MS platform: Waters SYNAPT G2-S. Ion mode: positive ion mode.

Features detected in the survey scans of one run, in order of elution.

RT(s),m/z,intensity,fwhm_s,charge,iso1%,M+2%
828,127.979,3.1e2,39,-,-,-
828,411.757,2.9e2,47,-,-,-
828,128.973,1.8e2,63,-,-,-
832,208.944,2.8e3,36,-,-,-
832,236.938,2.8e3,47,-,-,-
832,130.967,2.5e3,32,-,-,-
832,117.935,2.5e3,36,-,-,-
832,114.972,1.5e3,36,-,-,-
832,307.859,1.2e3,28,-,-,-
832,192.948,1.2e3,51,-,-,-
832,181.933,1.2e3,55,-,-,-
832,145.930,9.5e2,32,-,-,-
832,179.917,9.3e2,31,-,-,-
832,196.912,8.8e2,52,-,-,-
832,193.917,8.6e2,31,-,-,-
832,135.993,8.1e2,40,-,-,-
832,213.922,7.1e2,55,-,-,-
832,219.897,5.4e2,36,-,-,-
832,303.883,5.1e2,28,-,-,-
832,177.902,4.5e2,52,-,-,-
832,124.975,4.1e2,20,-,-,-
832,172.863,3.3e2,39,-,-,-
832,211.930,3.2e2,40,-,-,-
832,367.828,2.7e2,60,-,-,-
832,246.894,2.5e2,20,-,-,-
832,110.976,2.5e2,16,-,-,-
832,347.817,2.5e2,24,-,-,-
832,261.919,2.5e2,36,-,-,-
832,169.933,2.4e2,24,-,-,-
832,136.463,2.4e2,36,-,-,-
836,218.928,3.6e3,28,-,-,-
836,112.956,3.0e3,36,-,-,-
836,158.962,2.9e3,24,-,-,-
836,167.917,2.2e3,31,-,-,-
836,245.894,2.1e3,39,-,-,-
836,191.941,2.0e3,36,-,-,-
836,262.857,1.4e3,31,-,-,-
836,209.927,1.2e3,75,-,-,-
836,197.903,7.5e2,15,-,-,-
836,279.864,7.4e2,48,-,-,-
836,201.956,7.1e2,39,-,-,-
836,269.911,6.7e2,20,-,-,-
836,309.936,6.6e2,28,-,-,-
836,227.884,6.0e2,28,1,19,-
836,219.928,5.6e2,28,-,-,-
836,153.912,5.4e2,40,-,-,-
836,150.914,5.2e2,28,-,-,-
836,149.906,5.1e2,28,-,-,-
836,191.931,4.8e2,31,-,-,-
836,348.886,3.8e2,24,-,-,-
836,216.934,3.1e2,36,-,-,-
836,185.893,3.1e2,20,-,-,-
836,234.942,2.8e2,40,-,-,-
836,196.410,2.8e2,23,-,-,-
836,290.858,2.8e2,24,-,-,-
836,295.837,2.5e2,36,-,-,-
836,183.920,2.3e2,31,-,-,-
836,135.946,2.0e2,23,-,-,-
836,115.940,2.0e2,32,-,-,-
836,189.945,1.9e2,20,-,-,-
836,116.926,1.6e2,23,-,-,-
839,101.940,8.8e2,39,-,-,-
839,286.920,6.2e2,28,-,-,-
839,197.910,5.7e2,59,-,-,-
839,133.912,5.6e2,23,-,-,-
839,270.907,3.5e2,31,-,-,-
839,131.973,2.4e2,24,-,-,-
839,293.853,2.2e2,31,-,-,-
839,425.785,2.0e2,36,-,-,-
839,145.978,1.7e2,28,-,-,-
839,185.926,1.7e2,23,-,-,-
844,115.966,1.2e3,44,-,-,-
844,182.056,4.1e2,32,-,-,-
844,308.859,2.4e2,28,-,-,-
844,105.034,1.4e2,21,-,-,-
847,322.890,3.8e2,52,-,-,-
847,275.877,3.1e2,39,-,-,-
847,251.900,1.9e2,36,-,-,-
847,129.982,1.9e2,32,-,-,-
847,407.821,1.5e2,55,-,-,-
847,193.950,1.4e2,24,-,-,-
852,161.132,1.9e2,47,-,-,-
855,169.906,2.1e2,50,-,-,-
855,389.815,1.7e2,47,-,-,-
855,134.961,1.6e2,40,-,-,-
855,168.919,1.5e2,34,-,-,-
860,287.917,4.2e2,23,-,-,-
860,288.917,3.3e2,44,-,-,-
860,273.885,1.9e2,28,-,-,-
863,173.961,2.1e2,42,-,-,-
863,280.870,1.4e2,39,-,-,-
867,211.108,2.6e2,32,-,-,-
867,267.952,1.2e2,28,-,-,-
867,271.911,9.6e1,36,-,-,-
871,246.892,2.7e2,36,-,-,-
871,247.883,2.0e2,47,-,-,-
871,192.937,1.7e2,27,-,-,-
871,325.860,1.4e2,48,-,-,-
875,193.930,5.0e2,75,-,-,-
875,141.073,1.5e2,16,-,-,-
875,359.834,1.3e2,36,-,-,-
880,392.809,2.4e2,52,-,-,-
888,270.909,3.8e2,51,-,-,-
